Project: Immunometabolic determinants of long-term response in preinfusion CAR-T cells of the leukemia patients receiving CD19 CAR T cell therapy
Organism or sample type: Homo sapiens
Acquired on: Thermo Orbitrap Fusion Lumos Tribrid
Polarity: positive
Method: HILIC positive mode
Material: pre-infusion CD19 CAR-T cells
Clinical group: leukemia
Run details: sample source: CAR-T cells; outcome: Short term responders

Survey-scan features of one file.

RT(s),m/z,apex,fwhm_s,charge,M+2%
117,174.1489,7.2e5,21,-,-
118,113.1072,8.3e5,3,-,-
118,226.1440,9.2e4,4,-,-
118,388.2542,1.3e5,11,-,-
118,196.0040,1.1e5,13,-,-
119,228.1595,1.3e5,50,-,-
119,190.1439,1.0e5,20,-,-
120,115.0865,9.2e5,7,-,-
120,126.1106,2.4e5,102,-,-
120,155.1067,1.5e5,47,-,-
120,231.1355,1.2e5,4,-,-
120,361.9612,1.2e5,53,-,-
120,236.1649,1.1e5,13,-,-
120,214.9880,1.1e5,5,-,-
120,612.1822,1.1e5,12,-,-
120,194.0053,1.0e5,28,-,-
120,175.1522,9.9e4,13,-,-
120,156.1019,9.1e4,17,-,-
120,251.1279,8.9e4,14,-,-
120,185.9971,8.8e4,11,-,-
121,179.1180,2.4e5,80,-,-
121,445.2395,1.2e5,14,-,-
121,113.1072,8.8e5,4,1,-
121,123.0803,7.1e5,5,-,-
121,124.0523,4.9e5,8,-,-
121,220.1695,1.0e5,66,-,-
121,251.1642,1.0e5,33,-,-
121,376.2331,8.9e4,15,-,-
122,112.0505,3.9e5,124,-,-
122,167.9863,3.0e5,173,-,-
122,72.0444,1.7e5,14,-,-
122,415.2015,1.5e5,24,-,-
122,186.1125,1.3e5,128,-,-
122,339.3452,1.1e5,14,-,-
122,109.0647,1.6e5,113,-,-
122,223.9265,1.1e5,38,-,-
123,178.2855,1.5e5,9,-,-
123,214.9834,1.2e5,9,-,-
123,151.1118,1.1e5,59,-,-
123,156.9906,1.1e5,3,-,-
123,263.0945,9.6e4,12,-,-
123,320.2068,8.7e4,7,-,-
123,268.1545,8.7e4,3,-,-
123,114.0913,8.9e5,6,-,-
123,196.1445,2.4e5,67,-,-
123,111.0804,2.1e5,57,-,-
123,151.9752,1.4e5,64,-,-
123,211.0107,1.1e5,56,-,-
123,269.1384,9.0e4,13,-,-
123,196.9949,8.7e4,37,-,-
124,75.0997,8.5e5,36,-,-
124,146.9804,4.8e5,132,-,-
124,116.1069,2.9e5,125,-,-
124,230.1752,2.1e5,72,-,-
124,179.1067,1.6e5,106,-,-
124,402.9877,1.5e5,18,-,-
124,432.2802,1.2e5,8,-,-
124,140.1181,1.0e5,6,-,-
124,184.1697,9.2e4,14,-,-
124,126.0550,9.2e4,5,-,-
124,135.1168,8.6e4,9,-,-
125,82.0525,1.0e5,7,-,-
125,121.0761,1.5e5,38,-,-
125,137.0457,9.5e4,24,-,-
125,256.1304,8.8e4,4,-,-
126,126.9720,9.3e4,8,-,-
126,114.0913,8.0e5,4,-,-
126,185.0921,1.2e5,51,-,-
126,253.1435,1.2e5,81,-,-
126,208.1544,9.5e4,22,-,-
126,157.1336,9.1e4,4,-,-
127,101.0345,4.8e5,3,-,-
127,86.0838,3.3e5,5,-,-
127,176.0931,2.3e5,6,-,-
127,96.0556,2.3e5,5,-,-
127,177.1134,2.2e5,7,-,-
127,84.0556,2.0e5,10,-,-
127,167.0927,2.0e5,5,-,-
127,216.1240,1.6e5,13,-,-
127,189.1135,1.5e5,4,-,-
127,181.1085,1.3e5,4,-,-
127,183.0878,1.3e5,10,-,-
127,121.0634,1.3e5,12,-,-
127,215.1036,1.2e5,5,-,-
127,228.1238,1.2e5,18,-,-
127,103.0502,1.2e5,10,-,-
127,108.0556,1.1e5,17,-,-
127,223.1188,1.1e5,4,-,-
127,220.1193,8.9e4,3,-,-
128,163.0978,9.7e5,5,-,-
128,122.0713,8.4e5,5,-,-
128,95.0603,8.0e5,13,-,-
128,112.0869,6.1e5,5,-,-
128,151.0977,5.3e5,5,-,-
128,136.0869,4.8e5,5,-,-
128,149.0822,4.6e5,5,-,-
128,138.1025,4.0e5,14,-,-
128,126.1025,4.0e5,6,-,-
128,125.0709,3.9e5,14,-,-
128,165.1134,3.1e5,6,-,-
128,137.0821,3.1e5,5,-,-
128,190.1088,3.0e5,7,-,-
128,161.0821,3.0e5,5,-,-
128,96.0682,2.5e5,4,-,-
128,175.0978,2.4e5,7,-,-
128,165.0771,2.4e5,7,-,-
128,178.1088,2.3e5,12,-,-
128,123.0916,2.2e5,57,-,-
128,229.1196,1.9e5,13,-,-
128,150.1026,1.9e5,18,-,-
128,134.0712,1.8e5,2,-,-
128,188.0930,1.7e5,7,-,-
128,125.0841,1.6e5,2,-,-
128,360.3625,1.4e5,13,-,-
128,155.9742,1.4e5,6,-,-
128,156.0768,1.4e5,9,-,-
128,230.1396,1.3e5,34,-,-
128,162.1025,1.2e5,3,-,-
128,241.1191,1.2e5,19,-,-
128,142.0611,1.1e5,12,-,-
128,167.1291,1.1e5,4,-,-
128,206.1398,9.7e4,8,-,-
128,213.1127,9.0e4,10,-,-
128,476.3061,8.5e4,6,-,-
128,242.1392,1.2e5,5,-,-
128,333.3346,1.0e5,13,-,-
128,310.1314,8.8e4,5,-,-
129,191.1543,1.1e5,61,-,-
129,114.0913,9.1e5,5,-,-
129,123.0803,8.0e5,6,-,-
129,386.1242,9.9e4,24,-,-
130,124.0523,5.3e5,6,-,-
130,97.0648,3.3e5,12,-,-
131,332.3313,4.0e5,14,-,-
131,128.0818,1.8e5,23,-,-
131,126.1025,7.1e5,5,-,-
131,153.1135,3.2e5,6,-,-
131,128.1182,2.4e5,3,-,-
131,181.1085,1.7e5,5,-,-
131,220.1193,1.1e5,4,-,-
131,164.1182,1.0e5,5,-,-
131,168.1382,1.0e5,31,-,-
131,179.1292,9.9e4,5,-,-
132,71.0603,9.8e4,34,-,-
132,167.9984,8.6e4,39,-,-
132,167.0815,9.4e4,11,-,-
134,112.0869,7.7e5,6,-,-
134,151.0977,5.0e5,6,-,-
134,145.0972,4.2e5,5,-,-
134,86.0838,2.9e5,4,-,-
134,96.0556,2.6e5,6,-,-
134,96.0681,2.2e5,5,-,-
134,165.0771,2.0e5,5,-,-
134,108.0556,1.7e5,5,-,-
134,184.1082,1.5e5,26,-,-
134,182.0925,1.4e5,21,-,-
134,135.0799,1.4e5,14,-,-
134,152.0819,1.3e5,5,-,-
134,82.0651,1.3e5,80,-,-
134,215.1038,1.3e5,5,-,-
134,142.0611,1.0e5,5,-,-
135,204.1243,2.2e5,5,-,-
135,161.0960,8.9e4,17,-,-
136,113.1073,7.9e5,8,-,-
136,80.0494,5.5e5,84,-,-
136,246.1099,9.5e4,25,-,-
136,126.1364,8.7e4,14,-,-
136,114.0913,8.4e5,4,-,-
136,97.0647,3.3e5,10,-,-
136,340.2595,1.1e5,26,-,-
136,169.9859,9.8e4,5,-,-
136,184.1697,9.0e4,8,-,-
136,137.0457,8.6e4,14,-,-
137,138.0913,8.1e5,7,-,-
137,123.0803,7.6e5,11,-,-
137,358.3679,1.6e5,18,-,-
137,177.1275,1.1e5,46,-,-
137,352.1420,1.1e5,41,-,-
137,143.1179,1.0e5,59,-,-
137,253.1799,9.2e4,9,-,-
137,126.0913,9.0e4,9,-,-
137,304.3000,9.4e5,13,1,-
137,289.2568,1.4e5,119,-,-
137,119.0685,1.1e5,31,-,-
137,335.2946,9.4e4,12,-,-
138,137.0959,1.7e5,100,-,-
138,415.2013,1.5e5,11,-,-
138,126.0549,9.3e4,9,-,-
138,438.3788,9.2e4,9,-,-
139,114.0913,8.6e5,4,-,-
139,112.0869,5.6e5,4,-,-
139,126.1026,4.0e5,4,-,-
139,280.2636,1.1e5,18,-,-
139,371.1014,9.3e4,7,-,-
139,135.1167,8.7e4,6,-,-
139,139.0977,8.6e4,3,-,-
139,137.0821,3.0e5,5,-,-
139,190.1088,2.8e5,4,-,-
139,175.0978,2.5e5,4,-,-
139,134.0712,2.0e5,9,-,-
139,152.0818,1.8e5,4,-,-
139,135.0665,1.1e5,23,-,-
139,206.1035,1.1e5,13,-,-
139,121.0760,9.4e4,12,-,-
140,149.0822,5.1e5,4,-,-
140,115.0502,5.1e5,4,-,-
140,136.0869,4.6e5,5,-,-
140,101.0345,4.2e5,5,-,-
140,76.0392,3.5e5,11,-,-
140,179.0928,2.8e5,5,-,-
140,158.0924,2.1e5,10,-,-
140,188.0929,1.7e5,5,-,-
140,214.1084,1.2e5,10,-,-
140,149.0959,1.1e5,114,-,-
141,84.0443,1.2e5,10,-,-
141,214.9879,1.2e5,20,-,-
141,294.1005,1.1e5,61,-,-
141,122.1014,1.1e5,17,-,-
141,263.0946,9.0e4,14,-,-
142,209.1536,9.4e4,20,-,-
142,325.2010,9.0e4,25,-,-
142,114.0912,8.6e5,3,-,-
143,138.0912,7.9e5,6,-,-
143,168.1382,1.4e5,5,-,-
143,186.1489,1.2e5,109,-,-
143,220.1333,1.1e5,50,-,-
143,311.1853,1.1e5,7,-,-
143,196.0040,1.0e5,11,-,-
143,784.5829,9.6e4,11,-,-
143,202.0888,9.1e4,9,-,-
143,188.1282,8.7e4,25,-,-
144,88.0756,7.7e5,6,-,-
144,124.0523,4.8e5,12,-,-
144,170.0811,3.5e5,39,-,-
144,134.0964,8.7e4,9,-,-
144,114.0913,7.7e5,6,-,-
144,198.1124,1.3e5,48,-,-
144,205.1221,9.8e4,4,-,-
144,127.0753,9.6e4,13,-,-
145,123.0799,9.7e5,8,-,-
145,138.1023,4.6e5,3,-,-
145,85.0396,3.6e5,5,-,-
145,96.0555,3.6e5,4,-,-
145,96.0681,3.3e5,4,-,-
145,192.1245,2.5e5,6,-,-
145,153.1135,2.5e5,13,-,-
145,165.0770,2.4e5,5,-,-
145,167.0927,2.3e5,8,-,-
145,368.3523,2.2e5,17,-,-
145,124.0903,2.1e5,4,-,-
145,150.1026,2.0e5,8,-,-
145,108.0556,1.8e5,4,-,-
145,184.1082,1.5e5,9,-,-
145,181.1084,1.5e5,7,-,-
145,100.0631,1.4e5,3,-,-
145,100.0393,1.3e5,14,-,-
145,139.0977,1.3e5,9,-,-
145,342.3368,1.2e5,16,-,-
145,230.1394,1.2e5,20,-,-
145,126.9719,9.0e4,37,-,-
146,283.1540,1.1e5,52,-,-
147,113.1072,7.8e5,6,-,-
147,151.0977,4.9e5,9,-,-
147,161.0821,4.0e5,3,-,-
147,179.0928,3.6e5,3,-,-
147,86.0838,3.3e5,7,-,-
147,148.0870,2.7e5,3,-,-
147,176.0931,2.6e5,7,-,-
147,204.1243,2.5e5,5,-,-
147,178.1088,2.4e5,7,-,-
147,177.1134,2.3e5,3,-,-
147,84.0556,2.2e5,9,-,-
147,189.1135,1.9e5,8,-,-
147,241.1192,1.9e5,10,-,-
147,200.0930,1.8e5,5,-,-
147,231.1355,1.8e5,6,-,-
147,182.0924,1.7e5,8,-,-
147,229.1195,1.6e5,13,-,-
147,120.0556,1.5e5,15,-,-
147,103.0501,1.4e5,10,-,-
147,142.0611,1.3e5,17,-,-
147,220.1193,1.3e5,5,-,-
147,214.1084,1.1e5,5,-,-
147,156.0768,1.1e5,13,-,-
147,223.1189,1.1e5,4,-,-
147,340.2844,8.9e4,26,-,-
147,203.1035,8.7e4,4,-,-
147,142.1226,1.5e5,69,-,-
147,147.0553,1.3e5,52,-,-
147,215.1037,1.2e5,5,-,-
147,214.9833,1.1e5,6,-,-
147,162.1025,1.0e5,16,-,-
147,139.0947,9.7e4,11,-,-
147,161.0921,9.2e4,23,-,-
147,142.0862,9.2e4,10,-,-
148,165.1134,3.7e5,13,-,-
148,298.0970,2.3e5,17,-,-
148,217.1196,2.1e5,7,-,-
148,142.0975,1.3e5,16,-,-
148,218.1399,1.2e5,6,-,-
148,168.1131,1.1e5,40,-,-
148,184.1697,9.0e4,26,-,-
149,113.1072,8.4e5,3,-,-
149,470.2591,2.4e5,15,-,-
149,283.1751,1.1e5,17,-,-
150,178.2844,2.2e5,13,-,-
150,155.9742,1.3e5,9,-,-
150,126.0913,9.1e4,4,-,-
150,288.2897,1.7e5,19,-,-
150,198.1852,1.2e5,104,-,-
150,195.1016,1.0e5,42,-,-
151,115.0753,2.3e5,88,-,-
151,339.1843,1.7e5,15,-,-
151,200.1281,1.2e5,121,-,-
151,241.1436,1.1e5,20,-,-
151,295.1901,9.7e4,2,-,-
151,151.1229,9.6e4,10,-,-
151,156.1019,9.6e4,5,-,-
151,144.1382,8.6e4,3,-,-
151,123.0803,9.2e5,11,-,-
151,172.1080,2.1e5,29,-,-
151,250.9879,1.8e5,98,-,-
151,275.0946,1.5e5,149,-,-
151,260.1494,9.8e4,61,-,-
151,294.2065,8.9e4,30,-,-
151,675.5431,8.8e4,23,-,-
151,269.1383,8.6e4,42,-,-
151,270.2792,8.6e4,9,-,-
152,138.0912,8.7e5,14,-,-
152,114.0913,8.7e5,3,-,-
152,212.1645,3.1e5,93,-,-
152,208.0208,1.4e5,30,-,-
152,214.9833,1.3e5,6,-,-
152,156.9906,1.3e5,28,-,-
152,211.9972,1.3e5,9,-,-
152,169.1699,1.1e5,17,-,-
152,139.1117,1.0e5,74,-,-
152,223.0828,1.0e5,36,-,-
152,165.1022,9.7e4,37,-,-
152,311.1855,9.7e4,4,-,-
152,239.1643,9.0e4,5,-,-
152,251.1641,9.0e4,20,-,-
152,288.1807,8.7e4,9,-,-
152,98.9841,8.6e4,11,-,-
154,74.0986,2.1e5,17,-,-
154,147.0553,1.1e5,28,-,-
155,471.2619,1.0e5,14,-,-
155,73.0760,9.6e4,22,-,-
155,142.0862,9.5e4,51,-,-
155,116.0899,9.3e4,15,-,-
155,124.0757,3.4e5,96,-,-
155,101.0790,1.7e5,75,-,-
155,202.2274,1.2e5,12,-,-
155,280.1200,1.0e5,4,-,-
155,316.1756,9.8e4,26,-,-
155,194.0053,9.7e4,21,-,-
155,308.1160,8.8e4,21,-,-
155,338.1458,8.7e4,22,-,-
156,123.0800,6.9e5,7,-,-
156,132.1018,5.6e5,50,-,-
156,482.4052,9.1e4,9,-,-
156,113.1072,7.7e5,5,-,-
157,167.0814,9.5e4,6,-,-
157,151.0976,3.0e5,6,-,-
157,190.1088,2.5e5,3,-,-
157,178.1227,2.2e5,76,-,-
157,177.1133,1.7e5,4,-,-
157,167.0927,1.5e5,5,-,-
157,82.0650,1.3e5,15,-,-
157,126.0913,1.0e5,7,-,-
157,237.1487,9.6e4,7,-,-
157,153.1386,9.5e4,79,-,-
157,144.1383,8.9e4,6,-,-
158,101.0345,3.1e5,6,-,-
158,204.1241,1.5e5,4,-,-
158,142.0974,1.3e5,4,-,-
158,108.0556,1.1e5,4,-,-
158,242.1752,1.0e5,27,-,-
158,139.0976,9.8e4,4,-,-
158,182.0925,8.8e4,5,-,-
158,181.1084,8.6e4,4,-,-
159,152.0819,1.1e5,5,-,-
159,207.1590,1.1e5,79,-,-
159,100.0630,1.1e5,5,-,-
159,254.1751,1.0e5,93,-,-
159,272.0949,9.8e4,96,-,-
159,263.0945,9.2e4,31,-,-
160,113.1072,8.4e5,6,-,-
160,178.2842,2.0e5,4,-,-
160,136.0756,1.2e5,39,-,-
160,184.1082,1.1e5,4,-,-
160,721.5061,1.1e5,36,-,-
160,309.3267,9.9e4,15,-,-
160,100.1120,9.4e4,6,-,-
160,88.0756,8.3e5,15,-,-
160,359.2311,3.9e5,21,-,-
160,97.0647,3.7e5,39,-,-
160,274.2741,2.8e5,21,-,-
160,202.2053,1.5e5,11,-,-
160,140.1069,1.2e5,49,-,-
